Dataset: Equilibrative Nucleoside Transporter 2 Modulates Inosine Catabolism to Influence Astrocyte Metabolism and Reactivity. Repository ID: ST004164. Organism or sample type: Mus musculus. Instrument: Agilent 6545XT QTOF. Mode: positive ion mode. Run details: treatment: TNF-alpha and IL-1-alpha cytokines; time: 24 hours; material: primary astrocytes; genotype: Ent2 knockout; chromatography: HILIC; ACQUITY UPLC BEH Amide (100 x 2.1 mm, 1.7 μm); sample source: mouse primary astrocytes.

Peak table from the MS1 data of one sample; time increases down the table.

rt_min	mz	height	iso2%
5.92	115.076	6.0e2	-
5.92	182.081	5.4e2	-
5.92	124.025	3.2e2	-
5.93	547.957	4.0e2	-
5.94	551.963	5.3e2	-
5.94	109.051	4.7e2	-
5.94	605.892	2.5e2	-
5.96	79.054	3.9e2	-
5.96	153.138	3.0e2	-
5.97	169.085	5.0e2	-
5.97	123.055	3.2e2	-
5.98	125.060	3.0e2	-
5.99	137.096	3.7e2	-
6.00	121.064	3.2e2	-
6.01	223.976	5.7e2	-
6.01	107.086	3.3e2	-
6.01	438.116	1.1e3	-
6.01	127.075	3.9e2	-
6.02	113.060	4.8e2	-
6.02	174.896	3.2e2	-
6.03	152.057	6.2e2	-
6.03	481.985	4.8e2	-
6.04	734.863	1.2e3	-
6.04	138.066	5.3e2	-
6.04	466.011	4.3e2	-
6.05	735.114	9.8e2	-
6.05	979.146	6.4e2	-
6.05	734.612	6.1e2	-
6.05	132.076	5.0e2	-
6.05	103.086	4.6e2	-
6.05	109.075	4.0e2	-
6.05	152.070	3.2e2	-
6.05	111.044	3.1e2	-
6.06	437.301	3.1e2	-
6.06	367.181	3.1e2	-
6.06	98.975	1.1e3	-
6.06	139.050	3.6e2	-
6.06	73.085	3.6e2	-
6.06	130.159	3.5e2	-
6.07	180.904	4.6e2	-
